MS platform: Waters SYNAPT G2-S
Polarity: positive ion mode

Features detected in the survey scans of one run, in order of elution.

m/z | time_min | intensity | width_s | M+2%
304.150 | 7.58 | 1.5e3 | 14 | -
208.027 | 7.58 | 9.7e2 | 6 | -
232.117 | 7.58 | 8.1e2 | 8 | -
190.017 | 7.58 | 7.5e2 | 7 | -
138.972 | 7.58 | 5.7e2 | 8 | -
256.118 | 7.58 | 5.3e2 | 13 | -
285.145 | 7.58 | 4.7e2 | 5 | -
124.087 | 7.59 | 1.8e3 | 25 | -
275.091 | 7.59 | 6.9e2 | 3 | -
287.144 | 7.59 | 4.6e2 | 6 | -
357.165 | 7.61 | 2.2e3 | 7 | -
707.220 | 7.61 | 1.5e3 | 7 | -
276.118 | 7.61 | 1.0e3 | 9 | -
265.084 | 7.61 | 7.9e2 | 9 | -
268.118 | 7.61 | 7.8e2 | 6 | -
264.120 | 7.61 | 6.7e2 | 8 | -
368.155 | 7.61 | 5.8e2 | 9 | -
386.164 | 7.61 | 5.7e2 | 15 | -
257.084 | 7.61 | 5.7e2 | 7 | -
474.161 | 7.61 | 5.1e2 | 16 | -
456.151 | 7.63 | 8.6e2 | 14 | -
367.115 | 7.63 | 5.3e2 | 15 | -
341.136 | 7.63 | 5.3e2 | 6 | -
275.159 | 7.64 | 1.8e3 | 7 | -
833.229 | 7.64 | 5.5e2 | 6 | -
379.148 | 7.64 | 5.4e2 | 10 | -
203.103 | 7.64 | 5.2e2 | 17 | -
295.129 | 7.66 | 1.1e3 | 7 | -
336.164 | 7.66 | 8.7e2 | 12 | -
216.101 | 7.66 | 8.3e2 | 14 | -
383.201 | 7.66 | 7.3e2 | 13 | -
384.186 | 7.66 | 6.8e2 | 19 | -
192.032 | 7.66 | 5.3e2 | 20 | -
370.073 | 7.66 | 5.0e2 | 6 | -
114.066 | 7.66 | 4.7e2 | 11 | -
313.051 | 7.68 | 1.4e3 | 7 | -
247.129 | 7.68 | 9.3e2 | 9 | -
585.285 | 7.68 | 7.3e2 | 20 | -
761.217 | 7.68 | 7.0e2 | 15 | -
224.092 | 7.68 | 6.5e2 | 14 | -
166.097 | 7.68 | 6.2e2 | 7 | -
168.065 | 7.70 | 1.5e3 | 6 | -
101.059 | 7.70 | 1.4e3 | 7 | -
259.139 | 7.70 | 9.1e2 | 11 | -
174.039 | 7.71 | 1.7e3 | 7 | -
286.054 | 7.71 | 7.1e2 | 6 | -
217.129 | 7.71 | 5.3e2 | 14 | -
360.201 | 7.73 | 1.7e3 | 9 | -
380.153 | 7.73 | 1.3e3 | 7 | -
246.109 | 7.73 | 5.9e2 | 14 | -
284.043 | 7.73 | 5.4e2 | 11 | -
236.147 | 7.73 | 4.8e2 | 9 | -
362.215 | 7.75 | 1.7e3 | 6 | -
301.139 | 7.75 | 1.2e3 | 6 | -
227.091 | 7.75 | 9.0e2 | 7 | -
213.123 | 7.75 | 8.7e2 | 22 | -
316.050 | 7.75 | 8.3e2 | 8 | -
262.102 | 7.75 | 7.7e2 | 7 | -
313.139 | 7.75 | 5.5e2 | 20 | -
244.129 | 7.75 | 5.2e2 | 20 | -
279.094 | 7.75 | 5.0e2 | 44 | -
299.149 | 7.76 | 1.7e3 | 28 | -
283.128 | 7.76 | 9.5e2 | 21 | -
269.148 | 7.76 | 9.0e2 | 9 | -
165.054 | 7.76 | 6.9e2 | 8 | -
272.112 | 7.76 | 6.9e2 | 9 | -
294.097 | 7.76 | 6.4e2 | 16 | -
256.117 | 7.76 | 5.4e2 | 24 | -
288.116 | 7.76 | 5.2e2 | 18 | -
759.228 | 7.78 | 8.3e2 | 14 | -
322.148 | 7.78 | 7.3e2 | 15 | -
136.075 | 7.78 | 7.2e2 | 8 | -
143.081 | 7.78 | 6.8e2 | 10 | -
224.103 | 7.78 | 6.7e2 | 16 | -
211.056 | 7.78 | 6.5e2 | 6 | -
357.164 | 7.78 | 6.1e2 | 5 | -
141.054 | 7.78 | 6.0e2 | 6 | -
144.065 | 7.78 | 5.9e2 | 4 | -
320.144 | 7.78 | 5.0e2 | 15 | -
298.097 | 7.78 | 4.9e2 | 8 | -
190.107 | 7.80 | 2.1e3 | 17 | -
212.091 | 7.80 | 1.0e3 | 18 | -
261.107 | 7.80 | 7.8e2 | 7 | -
341.133 | 7.80 | 5.3e2 | 12 | -
321.081 | 7.80 | 5.1e2 | 10 | -
340.062 | 7.83 | 2.3e3 | 6 | -
357.071 | 7.83 | 1.2e3 | 16 | -
279.134 | 7.83 | 5.6e2 | 22 | -
242.066 | 7.83 | 5.2e2 | 8 | -
275.123 | 7.83 | 4.8e2 | 20 | -
162.022 | 7.84 | 2.4e3 | 8 | -
370.059 | 7.84 | 1.3e3 | 10 | -
424.181 | 7.84 | 8.3e2 | 11 | -
420.030 | 7.84 | 8.0e2 | 6 | -
184.061 | 7.84 | 7.0e2 | 10 | -
525.111 | 7.84 | 6.9e2 | 6 | -
233.113 | 7.84 | 6.8e2 | 15 | -
164.036 | 7.84 | 6.7e2 | 11 | -
177.123 | 7.84 | 6.4e2 | 16 | -
258.146 | 7.84 | 6.1e2 | 12 | -
243.133 | 7.84 | 5.8e2 | 8 | -
315.153 | 7.84 | 5.6e2 | 10 | -
222.097 | 7.84 | 5.5e2 | 21 | -
325.136 | 7.84 | 5.4e2 | 9 | -
333.166 | 7.84 | 5.1e2 | 9 | -
350.169 | 7.84 | 4.8e2 | 9 | -
215.138 | 7.86 | 9.0e2 | 8 | -
431.248 | 7.86 | 8.2e2 | 13 | -
237.035 | 7.86 | 8.2e2 | 7 | -
306.153 | 7.86 | 7.7e2 | 17 | -
251.102 | 7.86 | 6.9e2 | 18 | -
241.031 | 7.86 | 5.4e2 | 16 | -
153.999 | 7.86 | 5.1e2 | 10 | -
295.111 | 7.86 | 5.0e2 | 11 | -
132.044 | 7.86 | 4.6e2 | 5 | -
361.086 | 7.88 | 2.4e3 | 6 | -
204.122 | 7.88 | 1.6e3 | 7 | -
297.107 | 7.88 | 1.2e3 | 19 | -
317.095 | 7.88 | 1.1e3 | 9 | -
258.142 | 7.88 | 9.5e2 | 5 | -
262.048 | 7.88 | 7.4e2 | 13 | -
796.411 | 7.88 | 6.9e2 | 5 | -
187.108 | 7.88 | 6.3e2 | 8 | -
305.133 | 7.88 | 6.3e2 | 8 | -
246.155 | 7.88 | 5.9e2 | 6 | -
358.070 | 7.88 | 4.6e2 | 20 | -
422.194 | 7.90 | 2.5e3 | 8 | -
356.180 | 7.90 | 1.9e3 | 10 | -
304.139 | 7.90 | 1.9e3 | 7 | -
170.081 | 7.90 | 1.7e3 | 15 | -
238.069 | 7.90 | 1.4e3 | 7 | -
198.075 | 7.90 | 8.6e2 | 24 | -
140.070 | 7.90 | 6.7e2 | 16 | -
152.070 | 7.90 | 5.6e2 | 14 | -
612.181 | 7.90 | 5.4e2 | 36 | -
180.086 | 7.90 | 5.0e2 | 19 | -
164.070 | 7.90 | 4.8e2 | 19 | -
210.076 | 7.90 | 4.6e2 | 21 | -
271.128 | 7.91 | 2.5e3 | 5 | -
184.096 | 7.91 | 1.7e3 | 5 | -
327.094 | 7.91 | 1.4e3 | 5 | -
242.015 | 7.91 | 1.1e3 | 7 | -
511.248 | 7.91 | 1.0e3 | 21 | -
290.134 | 7.91 | 9.3e2 | 14 | -
517.093 | 7.91 | 7.8e2 | 15 | -
252.020 | 7.91 | 7.4e2 | 7 | -
501.119 | 7.91 | 4.8e2 | 15 | -
312.118 | 7.91 | 4.6e2 | 6 | -
276.144 | 7.93 | 2.2e3 | 9 | -
486.501 | 7.93 | 8.2e2 | 31 | -
268.079 | 7.93 | 7.9e2 | 6 | -
253.154 | 7.93 | 7.7e2 | 10 | -
232.128 | 7.93 | 5.4e2 | 6 | -
226.120 | 7.93 | 4.9e2 | 19 | -
496.164 | 7.95 | 2.6e3 | 8 | -
514.532 | 7.95 | 1.3e3 | 44 | -
207.065 | 7.95 | 7.9e2 | 7 | -
346.185 | 7.95 | 7.7e2 | 6 | -
242.064 | 7.95 | 7.4e2 | 9 | -
414.239 | 7.95 | 7.3e2 | 5 | -
321.080 | 7.95 | 5.8e2 | 4 | -
260.095 | 7.95 | 5.6e2 | 10 | -
360.210 | 7.95 | 5.6e2 | 6 | -
127.086 | 7.95 | 5.1e2 | 15 | -
156.981 | 7.95 | 5.1e2 | 4 | -
327.116 | 7.95 | 4.8e2 | 7 | -
178.049 | 7.96 | 1.6e3 | 12 | -
160.039 | 7.96 | 1.2e3 | 4 | -
188.034 | 7.96 | 1.0e3 | 4 | -
194.081 | 7.96 | 6.2e2 | 9 | -
200.091 | 7.96 | 5.2e2 | 7 | -
393.098 | 7.96 | 4.8e2 | 5 | -
144.065 | 7.98 | 2.0e3 | 6 | -
226.068 | 7.98 | 1.4e3 | 5 | -
240.085 | 7.98 | 8.1e2 | 7 | -
201.065 | 7.98 | 7.5e2 | 5 | -
315.155 | 7.98 | 7.5e2 | 13 | -
598.281 | 7.98 | 6.1e2 | 18 | -
166.049 | 7.98 | 5.6e2 | 20 | -
155.045 | 7.98 | 5.5e2 | 13 | -
241.081 | 7.98 | 5.0e2 | 28 | -
256.093 | 8.00 | 1.5e3 | 13 | -
212.103 | 8.00 | 1.5e3 | 5 | -
486.194 | 8.00 | 1.4e3 | 5 | -
273.075 | 8.00 | 1.4e3 | 17 | -
250.153 | 8.00 | 8.6e2 | 9 | -
194.044 | 8.00 | 7.9e2 | 20 | -
425.237 | 8.00 | 7.9e2 | 5 | -
344.164 | 8.00 | 6.2e2 | 17 | -
250.117 | 8.00 | 5.8e2 | 20 | -
214.071 | 8.00 | 4.9e2 | 36 | -
167.033 | 8.00 | 4.9e2 | 12 | -
290.086 | 8.02 | 1.7e3 | 14 | -
241.049 | 8.02 | 1.5e3 | 10 | -
330.117 | 8.02 | 6.3e2 | 17 | -
303.164 | 8.02 | 5.8e2 | 20 | -
109.076 | 8.02 | 5.7e2 | 10 | -
364.062 | 8.02 | 5.6e2 | 15 | -
308.097 | 8.02 | 4.9e2 | 14 | -
151.075 | 8.03 | 1.7e3 | 7 | -
344.132 | 8.03 | 1.6e3 | 16 | -
168.102 | 8.03 | 1.5e3 | 9 | -
796.407 | 8.03 | 1.2e3 | 4 | -
227.104 | 8.03 | 1.2e3 | 14 | -
265.084 | 8.03 | 1.1e3 | 7 | -
295.113 | 8.03 | 6.9e2 | 14 | -
348.089 | 8.03 | 6.4e2 | 16 | -
257.083 | 8.03 | 6.1e2 | 21 | -
197.043 | 8.03 | 6.0e2 | 16 | -
365.142 | 8.03 | 5.2e2 | 16 | -
176.091 | 8.05 | 2.0e3 | 7 | -
317.170 | 8.05 | 1.3e3 | 8 | -
277.102 | 8.05 | 1.2e3 | 21 | -
312.154 | 8.05 | 1.1e3 | 14 | -
449.105 | 8.05 | 8.4e2 | 17 | -
360.070 | 8.05 | 7.7e2 | 9 | -
225.075 | 8.05 | 5.7e2 | 4 | -
107.049 | 8.05 | 4.9e2 | 6 | -
231.068 | 8.07 | 2.3e3 | 6 | -
568.270 | 8.07 | 1.7e3 | 21 | -
155.081 | 8.07 | 1.5e3 | 17 | -
300.154 | 8.07 | 1.3e3 | 6 | -
250.155 | 8.07 | 9.7e2 | 13 | -
290.133 | 8.07 | 8.2e2 | 10 | -
126.022 | 8.07 | 8.0e2 | 16 | -
288.081 | 8.07 | 7.3e2 | 12 | -
541.258 | 8.07 | 7.0e2 | 8 | -
312.106 | 8.07 | 6.4e2 | 13 | -
333.068 | 8.07 | 6.0e2 | 10 | -
171.065 | 8.07 | 5.9e2 | 9 | -
472.108 | 8.07 | 5.8e2 | 7 | -
190.089 | 8.07 | 4.9e2 | 22 | -
255.064 | 8.10 | 2.3e3 | 8 | -
170.092 | 8.10 | 1.9e3 | 46 | -
248.093 | 8.10 | 1.4e3 | 8 | -
274.058 | 8.10 | 1.3e3 | 13 | -
227.101 | 8.10 | 1.1e3 | 31 | -
238.037 | 8.10 | 1.0e3 | 7 | -
299.108 | 8.10 | 5.3e2 | 32 | -
260.096 | 8.10 | 5.2e2 | 9 | -
192.032 | 8.10 | 4.9e2 | 10 | -
440.212 | 8.11 | 1.4e3 | 16 | -
268.131 | 8.11 | 8.6e2 | 11 | -
272.124 | 8.11 | 6.3e2 | 23 | -
798.455 | 8.11 | 5.1e2 | 5 | -
196.060 | 8.13 | 2.6e3 | 22 | -
255.083 | 8.13 | 1.0e3 | 14 | -
334.337 | 8.13 | 1.0e3 | 74 | -
354.128 | 8.13 | 6.7e2 | 14 | -
170.044 | 8.13 | 6.5e2 | 7 | -
111.044 | 8.13 | 5.5e2 | 8 | -
297.094 | 8.13 | 5.3e2 | 13 | -
213.076 | 8.15 | 2.3e3 | 5 | -
124.039 | 8.15 | 9.0e2 | 7 | -
129.054 | 8.15 | 8.6e2 | 6 | -
467.249 | 8.15 | 6.8e2 | 4 | -
197.080 | 8.15 | 6.3e2 | 10 | -
231.084 | 8.15 | 5.9e2 | 5 | -
177.055 | 8.15 | 4.8e2 | 4 | -
360.127 | 8.16 | 1.9e3 | 5 | -
351.175 | 8.16 | 1.6e3 | 20 | -
116.070 | 8.16 | 1.6e3 | 40 | -
171.076 | 8.16 | 1.2e3 | 18 | -
301.149 | 8.16 | 8.4e2 | 19 | -
247.128 | 8.16 | 8.2e2 | 8 | -
211.144 | 8.16 | 6.4e2 | 8 | -
320.142 | 8.16 | 6.2e2 | 8 | -
302.133 | 8.18 | 1.6e3 | 10 | -
195.043 | 8.18 | 1.6e3 | 5 | -
542.255 | 8.18 | 1.1e3 | 17 | -
408.177 | 8.18 | 1.0e3 | 6 | -
310.175 | 8.18 | 1.0e3 | 35 | -
270.098 | 8.18 | 7.8e2 | 13 | -
441.244 | 8.18 | 6.7e2 | 4 | -
141.102 | 8.18 | 6.1e2 | 11 | -
385.152 | 8.18 | 5.9e2 | 9 | -
275.159 | 8.18 | 5.8e2 | 5 | -
653.131 | 8.18 | 5.4e2 | 9 | -
459.474 | 8.18 | 5.4e2 | 57 | -
102.055 | 8.18 | 5.3e2 | 14 | -
340.009 | 8.18 | 5.2e2 | 9 | -
336.104 | 8.18 | 5.2e2 | 8 | -
125.071 | 8.18 | 4.6e2 | 21 | -
347.155 | 8.20 | 9.8e2 | 6 | -
204.134 | 8.20 | 7.5e2 | 7 | -
323.125 | 8.20 | 6.8e2 | 6 | -
248.088 | 8.20 | 4.9e2 | 7 | -
317.170 | 8.22 | 2.4e3 | 5 | -
126.055 | 8.22 | 2.3e3 | 75 | -
271.059 | 8.22 | 1.7e3 | 14 | -
318.164 | 8.22 | 5.8e2 | 20 | -
241.118 | 8.22 | 5.2e2 | 31 | -
195.076 | 8.22 | 5.2e2 | 21 | -
476.173 | 8.22 | 5.0e2 | 13 | -
378.114 | 8.22 | 4.6e2 | 21 | -
447.090 | 8.23 | 1.7e3 | 6 | -
258.097 | 8.23 | 1.4e3 | 5 | -
320.168 | 8.23 | 9.9e2 | 5 | -
148.060 | 8.23 | 7.2e2 | 16 | -
211.143 | 8.23 | 6.5e2 | 11 | -
295.102 | 8.23 | 6.3e2 | 20 | -
277.105 | 8.23 | 6.2e2 | 12 | -
292.102 | 8.23 | 6.0e2 | 8 | -
613.053 | 8.23 | 5.0e2 | 11 | -
194.117 | 8.23 | 4.8e2 | 13 | -
204.032 | 8.23 | 4.7e2 | 10 | -
244.128 | 8.23 | 4.7e2 | 9 | -
274.140 | 8.23 | 4.6e2 | 7 | -
410.165 | 8.25 | 1.9e3 | 16 | -
213.086 | 8.25 | 1.8e3 | 16 | -
339.153 | 8.25 | 8.1e2 | 6 | -
280.138 | 8.25 | 8.0e2 | 19 | -
656.328 | 8.25 | 7.7e2 | 4 | -
352.183 | 8.25 | 7.0e2 | 13 | -
452.204 | 8.25 | 6.7e2 | 5 | -
411.221 | 8.25 | 6.4e2 | 4 | -
786.356 | 8.25 | 6.2e2 | 6 | -
342.200 | 8.25 | 5.3e2 | 13 | -
786.362 | 8.27 | 9.5e2 | 8 | -
387.222 | 8.27 | 7.9e2 | 6 | -
111.055 | 8.27 | 6.1e2 | 15 | -
544.133 | 8.27 | 5.6e2 | 20 | -
275.134 | 8.27 | 5.1e2 | 13 | -
179.070 | 8.28 | 1.9e3 | 6 | -
217.070 | 8.28 | 1.9e3 | 6 | -
129.066 | 8.28 | 9.5e2 | 6 | -
377.165 | 8.28 | 7.9e2 | 9 | -
343.168 | 8.28 | 5.5e2 | 9 | -
323.129 | 8.28 | 5.0e2 | 14 | -
287.054 | 8.28 | 4.8e2 | 7 | -
297.089 | 8.28 | 4.8e2 | 11 | -
144.102 | 8.30 | 8.6e2 | 11 | -
203.055 | 8.30 | 7.0e2 | 6 | -
115.039 | 8.30 | 6.9e2 | 6 | -
302.170 | 8.30 | 6.4e2 | 12 | -
180.076 | 8.30 | 6.1e2 | 16 | -
303.070 | 8.30 | 5.4e2 | 12 | -
388.217 | 8.30 | 5.2e2 | 4 | -
103.039 | 8.30 | 5.1e2 | 8 | -
315.083 | 8.30 | 4.7e2 | 36 | -
210.087 | 8.32 | 2.6e3 | 8 | -
110.071 | 8.32 | 2.0e3 | 15 | -
156.076 | 8.32 | 1.4e3 | 16 | -
323.126 | 8.32 | 8.9e2 | 4 | -
309.143 | 8.32 | 7.9e2 | 7 | -
164.082 | 8.32 | 7.8e2 | 8 | -
328.186 | 8.32 | 7.3e2 | 6 | -
362.368 | 8.32 | 7.1e2 | 60 | -
244.165 | 8.32 | 6.6e2 | 19 | -
124.024 | 8.32 | 6.4e2 | 34 | -
771.358 | 8.32 | 6.1e2 | 7 | -
181.108 | 8.32 | 5.8e2 | 12 | -
252.053 | 8.32 | 5.7e2 | 8 | -
173.092 | 8.32 | 4.6e2 | 16 | -
311.123 | 8.34 | 2.2e3 | 5 | -
455.115 | 8.34 | 1.8e3 | 7 | -
439.141 | 8.34 | 1.7e3 | 16 | -
304.150 | 8.34 | 1.6e3 | 6 | -
333.166 | 8.34 | 1.3e3 | 28 | -
233.112 | 8.34 | 7.2e2 | 5 | -
180.101 | 8.34 | 6.2e2 | 14 | -
813.372 | 8.34 | 5.8e2 | 6 | -
342.137 | 8.34 | 5.4e2 | 7 | -
292.134 | 8.34 | 5.1e2 | 8 | -
223.119 | 8.36 | 1.7e3 | 6 | -
162.112 | 8.36 | 1.0e3 | 19 | -
237.134 | 8.36 | 5.9e2 | 12 | -
272.171 | 8.36 | 5.9e2 | 19 | -
376.195 | 8.38 | 1.3e3 | 6 | -
329.061 | 8.38 | 1.3e3 | 13 | -
304.158 | 8.38 | 8.5e2 | 7 | -
381.078 | 8.38 | 7.8e2 | 22 | -
395.057 | 8.38 | 6.5e2 | 11 | -
198.037 | 8.38 | 6.0e2 | 6 | -
685.200 | 8.40 | 1.4e3 | 71 | -
114.066 | 8.40 | 1.4e3 | 14 | -
163.060 | 8.40 | 1.2e3 | 19 | -
166.086 | 8.40 | 1.1e3 | 7 | -
285.071 | 8.40 | 9.9e2 | 13 | -
255.107 | 8.40 | 8.1e2 | 15 | -
154.086 | 8.40 | 6.9e2 | 20 | -
687.201 | 8.40 | 6.3e2 | 22 | -
314.142 | 8.40 | 5.5e2 | 21 | -
411.168 | 8.40 | 5.3e2 | 14 | -
145.050 | 8.42 | 2.0e3 | 21 | -
140.034 | 8.42 | 1.5e3 | 4 | -
134.045 | 8.42 | 1.2e3 | 14 | -
256.092 | 8.42 | 1.1e3 | 4 | -
240.087 | 8.42 | 1.1e3 | 5 | -
343.060 | 8.42 | 1.0e3 | 12 | -
122.024 | 8.42 | 9.9e2 | 5 | -
323.160 | 8.42 | 8.9e2 | 6 | -
321.081 | 8.42 | 7.8e2 | 11 | -
379.083 | 8.42 | 6.6e2 | 15 | -
158.056 | 8.42 | 6.0e2 | 14 | -
244.139 | 8.42 | 5.8e2 | 8 | -
267.059 | 8.42 | 5.5e2 | 12 | -
319.151 | 8.42 | 4.9e2 | 10 | -
527.156 | 8.43 | 2.6e3 | 16 | -
543.130 | 8.43 | 2.2e3 | 16 | -
